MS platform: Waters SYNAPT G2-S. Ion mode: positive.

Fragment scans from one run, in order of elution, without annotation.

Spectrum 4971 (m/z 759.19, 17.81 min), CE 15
'88.40': 52 / '145.88': 77 / '147.06': 90 / '147.06': 156 / '148.06': 53 / '186.71': 63 / '207.02': 71 / '221.08': 222 / '221.57': 55 / '223.07': 92 / '239.63': 85 / '266.99': 140 / '281.04': 1000 / '282.04': 329 / '283.04': 178 / '284.04': 53 / '298.02': 58 / '312.08': 55 / '326.95': 93 / '341.01': 147 / '342.00': 89 / '342.01': 66 / '343.00': 130 / '355.06': 119 / '372.68': 52 / '388.88': 65 / '415.02': 96 / '429.07': 54 / '503.08': 56 / '508.20': 103 / '522.14': 53 / '580.22': 52 / '587.83': 56 / '675.64': 59 / '712.52': 91 / '759.19': 123

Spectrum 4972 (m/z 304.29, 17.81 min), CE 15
'91.05': 454 / '91.06': 130 / '91.90': 124 / '99.14': 133 / '138.08': 149 / '138.95': 290 / '156.95': 166 / '163.44': 241 / '173.35': 182 / '177.01': 216 / '190.98': 158 / '205.31': 282 / '212.23': 562 / '212.24': 137 / '213.23': 323 / '222.15': 299 / '228.47': 274 / '237.02': 390 / '243.92': 124 / '261.15': 315 / '262.16': 398 / '270.18': 182 / '279.08': 124 / '282.46': 174 / '285.75': 141 / '293.12': 158 / '304.28': 286 / '304.29': 1000

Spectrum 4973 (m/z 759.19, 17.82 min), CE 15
'147.06': 463 / '149.06': 107 / '207.03': 117 / '208.03': 96 / '221.07': 96 / '221.08': 332 / '222.07': 143 / '223.08': 111 / '265.01': 102 / '266.99': 178 / '281.04': 516 / '281.04': 1000 / '282.04': 455 / '283.04': 441 / '284.02': 96 / '321.04': 111 / '323.11': 92 / '326.95': 93 / '326.96': 219 / '327.95': 186 / '341.00': 494 / '342.01': 389 / '343.00': 141 / '348.53': 100 / '355.06': 352 / '387.53': 156 / '415.02': 375 / '417.02': 244 / '422.84': 98 / '429.07': 241 / '430.07': 156 / '476.15': 149 / '503.09': 227 / '504.09': 115 / '570.08': 121 / '759.18': 227

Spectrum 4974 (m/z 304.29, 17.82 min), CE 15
'68.47': 117 / '77.40': 48 / '89.20': 48 / '91.05': 258 / '97.82': 72 / '102.08': 141 / '112.03': 48 / '138.95': 107 / '158.96': 62 / '162.73': 62 / '166.36': 76 / '174.97': 113 / '192.97': 55 / '193.65': 89 / '212.23': 500 / '232.64': 76 / '234.09': 79 / '296.24': 69 / '300.84': 72 / '304.29': 1000

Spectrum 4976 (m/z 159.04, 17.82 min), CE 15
'55.48': 330 / '60.93': 741 / '66.08': 357 / '70.13': 509 / '74.57': 509 / '79.92': 581 / '80.77': 330 / '80.87': 420 / '82.82': 366 / '86.99': 473 / '89.45': 518 / '93.11': 447 / '97.75': 322 / '97.96': 648 / '98.14': 347 / '100.94': 267 / '103.85': 393 / '104.55': 384 / '106.96': 339 / '110.73': 402 / '110.93': 1000 / '111.03': 375 / '111.69': 500 / '113.00': 616 / '115.02': 384 / '117.00': 767 / '118.03': 286 / '118.43': 696 / '120.98': 277 / '128.13': 312 / '130.34': 482 / '145.21': 330 / '149.00': 276 / '152.05': 366 / '154.58': 393 / '155.32': 518

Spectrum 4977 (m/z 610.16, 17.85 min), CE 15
'73.05': 68 / '147.06': 236 / '207.02': 47 / '221.08': 387 / '222.08': 102 / '224.08': 42 / '228.68': 53 / '250.96': 44 / '266.99': 305 / '267.99': 98 / '268.99': 45 / '281.04': 539 / '281.67': 52 / '282.05': 50 / '283.04': 70 / '355.06': 1000 / '355.80': 49 / '356.06': 387 / '357.06': 336 / '400.97': 256 / '402.98': 50 / '415.02': 81 / '417.02': 45 / '610.16': 49

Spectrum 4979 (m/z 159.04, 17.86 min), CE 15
'63.99': 394 / '87.99': 1000 / '95.37': 242 / '117.00': 258 / '131.01': 227 / '159.04': 227

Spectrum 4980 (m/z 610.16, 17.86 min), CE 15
'73.05': 284 / '147.06': 440 / '207.03': 70 / '221.08': 684 / '222.07': 72 / '222.08': 93 / '223.25': 61 / '225.08': 58 / '250.96': 168 / '265.01': 101 / '266.99': 783 / '267.98': 96 / '267.99': 289 / '268.99': 149 / '269.99': 52 / '281.04': 629 / '282.04': 218 / '282.68': 52 / '283.04': 103 / '322.99': 52 / '326.95': 126 / '326.96': 139 / '355.06': 1000 / '356.05': 176 / '356.06': 481 / '357.06': 544 / '357.06': 103 / '358.06': 187 / '400.96': 120 / '400.98': 104 / '401.96': 90 / '401.98': 122 / '402.97': 75 / '416.02': 85 / '578.10': 76 / '610.16': 318

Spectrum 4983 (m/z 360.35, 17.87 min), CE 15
'63.54': 112 / '66.77': 80 / '69.54': 75 / '69.57': 84 / '72.89': 80 / '83.62': 75 / '88.34': 99 / '89.66': 90 / '91.05': 305 / '98.05': 77 / '98.12': 82 / '110.84': 97 / '113.18': 129 / '113.50': 129 / '115.73': 77 / '117.54': 80 / '119.94': 104 / '158.10': 102 / '169.53': 92 / '176.78': 75 / '203.76': 166 / '205.91': 127 / '210.04': 79 / '219.20': 92 / '227.69': 77 / '240.08': 77 / '243.59': 77 / '247.02': 100 / '263.46': 84 / '268.30': 171 / '269.29': 103 / '272.18': 109 / '279.78': 75 / '291.40': 102 / '350.40': 94 / '360.35': 1000

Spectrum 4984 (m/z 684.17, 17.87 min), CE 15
'73.05': 120 / '147.06': 150 / '148.06': 91 / '207.03': 326 / '208.03': 70 / '221.08': 468 / '222.08': 233 / '223.08': 56 / '225.04': 56 / '250.96': 65 / '266.99': 130 / '267.99': 58 / '268.99': 60 / '268.99': 116 / '274.50': 61 / '281.04': 105 / '283.04': 47 / '324.98': 76 / '326.96': 76 / '341.01': 1000 / '342.00': 87 / '342.01': 200 / '343.00': 171 / '355.05': 226 / '356.05': 166 / '357.05': 77 / '358.06': 79 / '400.97': 78 / '414.27': 46 / '429.07': 740 / '430.06': 45 / '430.07': 188 / '431.07': 196 / '432.07': 55 / '684.17': 250 / '684.19': 57

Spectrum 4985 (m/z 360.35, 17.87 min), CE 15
'91.05': 152 / '92.06': 32 / '126.78': 71 / '153.48': 27 / '189.96': 22 / '210.53': 42 / '216.22': 22 / '219.97': 22 / '231.35': 52 / '253.10': 58 / '258.51': 71 / '263.01': 25 / '263.69': 29 / '266.46': 20 / '268.28': 55 / '268.29': 194 / '269.29': 56 / '274.93': 29 / '297.09': 39 / '339.09': 42 / '341.75': 48 / '352.52': 39 / '352.70': 25 / '360.19': 76 / '360.35': 1000

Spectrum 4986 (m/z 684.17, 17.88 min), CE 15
'73.05': 98 / '147.06': 156 / '147.06': 86 / '149.04': 70 / '207.03': 258 / '208.03': 82 / '221.08': 609 / '222.08': 64 / '223.08': 106 / '225.04': 66 / '266.99': 337 / '267.99': 71 / '269.99': 52 / '281.04': 413 / '282.06': 50 / '285.00': 49 / '324.98': 107 / '341.01': 1000 / '342.01': 536 / '343.00': 210 / '355.06': 314 / '356.05': 60 / '356.06': 83 / '357.05': 212 / '400.97': 98 / '402.96': 98 / '429.07': 637 / '430.06': 191 / '430.07': 159 / '431.06': 157 / '432.07': 53 / '438.81': 52 / '450.41': 51 / '548.03': 76 / '582.97': 64 / '684.17': 224

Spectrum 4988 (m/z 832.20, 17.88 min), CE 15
'64.56': 92 / '75.20': 80 / '137.16': 70 / '142.59': 76 / '147.06': 98 / '186.31': 71 / '207.03': 116 / '221.08': 460 / '266.98': 177 / '266.99': 110 / '267.42': 71 / '267.99': 83 / '281.04': 936 / '282.04': 158 / '283.04': 67 / '295.10': 85 / '309.51': 72 / '341.00': 200 / '342.01': 116 / '343.00': 125 / '355.06': 1000 / '356.06': 91 / '356.06': 100 / '357.06': 146 / '358.06': 68 / '393.84': 67 / '396.74': 68 / '399.30': 83 / '416.02': 130 / '418.12': 71 / '429.08': 116 / '430.07': 202 / '487.45': 76 / '504.48': 90 / '605.14': 68 / '832.20': 333

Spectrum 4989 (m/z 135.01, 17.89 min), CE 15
'87.56': 667 / '98.40': 1000

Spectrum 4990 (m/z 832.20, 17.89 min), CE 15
'73.05': 280 / '147.06': 136 / '207.03': 244 / '221.08': 542 / '222.08': 126 / '265.01': 166 / '266.99': 623 / '268.99': 96 / '281.04': 934 / '282.04': 138 / '282.18': 89 / '283.04': 92 / '324.98': 96 / '326.96': 147 / '341.00': 275 / '342.01': 100 / '355.05': 776 / '355.06': 1000 / '356.05': 197 / '356.06': 365 / '357.05': 264 / '357.07': 163 / '400.97': 144 / '415.02': 131 / '416.02': 184 / '423.81': 104 / '426.12': 93 / '429.07': 120 / '431.06': 76 / '504.08': 78 / '527.39': 84 / '579.10': 78 / '629.58': 81 / '749.18': 93 / '804.68': 79 / '832.20': 358

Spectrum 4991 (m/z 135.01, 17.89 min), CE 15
'92.47': 1000

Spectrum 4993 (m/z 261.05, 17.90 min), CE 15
'51.90': 495 / '53.74': 874 / '54.43': 642 / '58.05': 463 / '58.66': 516 / '63.12': 495 / '67.17': 474 / '70.23': 526 / '73.89': 516 / '77.16': 568 / '78.99': 421 / '89.13': 748 / '91.00': 463 / '101.40': 862 / '101.63': 484 / '104.10': 547 / '105.89': 495 / '107.57': 800 / '108.92': 610 / '113.46': 631 / '128.96': 1000 / '131.02': 421 / '140.58': 663 / '141.93': 505 / '144.96': 526 / '150.16': 495 / '160.07': 800 / '173.96': 453 / '173.97': 516 / '185.38': 474 / '191.11': 463 / '218.96': 484 / '237.25': 421 / '238.43': 579 / '245.69': 610 / '248.89': 442

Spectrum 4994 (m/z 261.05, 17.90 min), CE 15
'51.69': 428 / '70.93': 306 / '95.06': 408 / '111.98': 510 / '122.28': 428 / '123.57': 388 / '138.95': 755 / '175.53': 449 / '177.05': 673 / '186.01': 326 / '201.43': 408 / '206.85': 653 / '213.04': 326 / '221.17': 286 / '238.21': 1000

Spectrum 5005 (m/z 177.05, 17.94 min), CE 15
'58.90': 459 / '62.99': 721 / '70.04': 246 / '87.03': 262 / '89.75': 310 / '96.35': 260 / '97.01': 983 / '103.02': 705 / '107.02': 426 / '115.02': 246 / '117.00': 304 / '129.04': 426 / '129.29': 262 / '131.05': 246 / '134.98': 246 / '135.01': 1000 / '151.06': 312 / '176.88': 295

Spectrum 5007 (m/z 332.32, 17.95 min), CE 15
'55.47': 26 / '58.77': 26 / '80.12': 32 / '91.05': 279 / '92.06': 49 / '112.34': 41 / '115.31': 24 / '118.64': 27 / '122.96': 43 / '126.01': 25 / '131.02': 25 / '138.95': 240 / '141.96': 38 / '156.96': 35 / '156.96': 25 / '157.63': 40 / '159.04': 27 / '162.99': 36 / '164.96': 34 / '165.67': 36 / '172.99': 26 / '174.99': 39 / '185.56': 30 / '189.00': 27 / '201.00': 25 / '219.01': 160 / '221.96': 39 / '240.26': 304 / '241.26': 91 / '241.27': 43 / '261.05': 65 / '290.45': 26 / '298.85': 24 / '309.47': 41 / '315.56': 32 / '332.32': 1000

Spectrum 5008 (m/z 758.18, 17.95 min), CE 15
'73.05': 52 / '147.06': 301 / '149.04': 44 / '159.05': 53 / '207.03': 308 / '221.08': 79 / '221.08': 143 / '223.07': 51 / '266.99': 194 / '281.04': 1000 / '282.04': 465 / '283.03': 56 / '283.04': 76 / '326.94': 52 / '326.95': 173 / '327.95': 43 / '341.00': 452 / '342.00': 141 / '343.01': 45 / '345.75': 46 / '355.06': 175 / '356.06': 81 / '357.05': 90 / '415.02': 199 / '416.02': 62 / '429.07': 111 / '429.08': 81 / '431.06': 48 / '503.09': 235 / '504.09': 48 / '504.38': 61 / '505.09': 59 / '539.59': 48 / '546.86': 57 / '617.77': 45 / '758.18': 210

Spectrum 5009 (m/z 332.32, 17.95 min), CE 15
'91.05': 214 / '131.01': 22 / '138.95': 216 / '156.96': 82 / '162.98': 110 / '163.99': 38 / '165.96': 20 / '189.00': 24 / '194.97': 34 / '201.00': 48 / '202.97': 41 / '219.01': 60 / '240.26': 484 / '241.27': 56 / '242.27': 40 / '261.05': 114 / '298.83': 64 / '308.67': 78 / '332.32': 1000

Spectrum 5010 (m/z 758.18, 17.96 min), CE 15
'73.05': 83 / '147.06': 100 / '147.06': 103 / '207.03': 166 / '221.08': 227 / '222.08': 76 / '225.04': 46 / '266.99': 68 / '281.04': 1000 / '282.04': 171 / '283.04': 144 / '324.98': 44 / '326.95': 77 / '326.96': 47 / '327.96': 43 / '327.98': 61 / '341.00': 578 / '342.00': 68 / '343.00': 48 / '355.06': 193 / '356.06': 48 / '400.96': 53 / '415.02': 226 / '416.02': 53 / '429.07': 148 / '430.07': 74 / '503.09': 123 / '504.09': 82 / '588.56': 41 / '758.17': 54 / '758.19': 136

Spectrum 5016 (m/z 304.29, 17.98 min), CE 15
'50.10': 456 / '50.94': 342 / '54.01': 404 / '55.52': 491 / '56.83': 482 / '59.18': 605 / '71.01': 491 / '73.03': 614 / '90.14': 420 / '102.20': 509 / '102.65': 605 / '103.81': 553 / '111.05': 324 / '118.61': 623 / '128.43': 509 / '129.15': 474 / '130.73': 903 / '136.72': 693 / '138.95': 518 / '142.19': 570 / '143.93': 667 / '147.38': 728 / '150.89': 328 / '166.02': 333 / '200.95': 842 / '202.49': 869 / '209.04': 342 / '212.23': 1000 / '233.02': 360 / '234.88': 324 / '245.18': 333 / '256.85': 342 / '282.48': 430 / '287.16': 491 / '287.98': 377 / '297.84': 482

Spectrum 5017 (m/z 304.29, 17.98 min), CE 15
'62.00': 67 / '72.61': 96 / '85.37': 142 / '91.05': 59 / '91.05': 271 / '92.06': 150 / '114.74': 154 / '136.08': 92 / '140.95': 121 / '144.83': 162 / '146.64': 104 / '160.63': 62 / '170.11': 108 / '191.07': 71 / '197.61': 162 / '205.04': 96 / '205.86': 83 / '212.23': 479 / '212.49': 83 / '213.21': 112 / '214.24': 92 / '219.95': 100 / '220.01': 112 / '235.50': 150 / '251.87': 79 / '253.60': 62 / '266.02': 92 / '276.83': 175 / '287.49': 500 / '294.72': 188 / '304.29': 1000

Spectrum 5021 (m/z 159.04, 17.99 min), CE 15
'50.67': 676 / '50.93': 580 / '64.07': 617 / '64.46': 654 / '64.94': 432 / '65.44': 753 / '72.86': 679 / '74.97': 407 / '75.88': 346 / '77.02': 481 / '80.59': 839 / '87.90': 358 / '98.99': 469 / '100.12': 346 / '100.20': 838 / '102.12': 1000 / '103.02': 456 / '103.35': 691 / '107.15': 642 / '113.00': 745 / '115.79': 766 / '118.56': 691 / '121.03': 346 / '127.50': 667 / '128.29': 642 / '134.34': 753 / '135.16': 444 / '137.10': 494 / '142.85': 629 / '144.85': 395 / '145.74': 766 / '146.28': 988 / '147.98': 753 / '150.35': 876 / '155.08': 469 / '159.04': 519

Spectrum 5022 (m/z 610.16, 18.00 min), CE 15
'147.06': 75 / '219.52': 44 / '221.07': 131 / '221.08': 349 / '222.08': 65 / '248.98': 51 / '265.01': 79 / '266.99': 415 / '267.99': 117 / '281.04': 574 / '282.05': 58 / '304.58': 42 / '326.95': 42 / '326.96': 43 / '339.02': 48 / '355.06': 1000 / '356.06': 378 / '357.06': 74 / '379.47': 48 / '400.97': 93 / '400.97': 105 / '401.97': 134 / '415.02': 57 / '415.03': 65 / '417.02': 41 / '509.93': 80 / '610.15': 117

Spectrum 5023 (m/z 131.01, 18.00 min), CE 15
'66.71': 1000

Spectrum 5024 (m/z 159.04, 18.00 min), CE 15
'88.02': 268 / '101.00': 733 / '111.02': 282 / '117.00': 1000 / '123.02': 606 / '129.03': 282 / '131.01': 564

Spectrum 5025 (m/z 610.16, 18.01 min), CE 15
'73.05': 61 / '77.16': 44 / '147.06': 104 / '147.06': 125 / '148.07': 78 / '218.57': 88 / '221.08': 261 / '221.43': 42 / '222.08': 231 / '223.08': 73 / '223.71': 42 / '250.96': 41 / '265.01': 51 / '266.99': 606 / '267.99': 152 / '281.04': 629 / '282.04': 114 / '282.39': 43 / '283.04': 75 / '305.24': 75 / '326.96': 232 / '341.00': 59 / '355.06': 1000 / '356.05': 47 / '356.05': 193 / '356.06': 189 / '357.05': 297 / '357.37': 41 / '358.05': 64 / '400.97': 113 / '401.97': 56 / '402.97': 121 / '508.08': 47 / '586.43': 53 / '610.15': 164
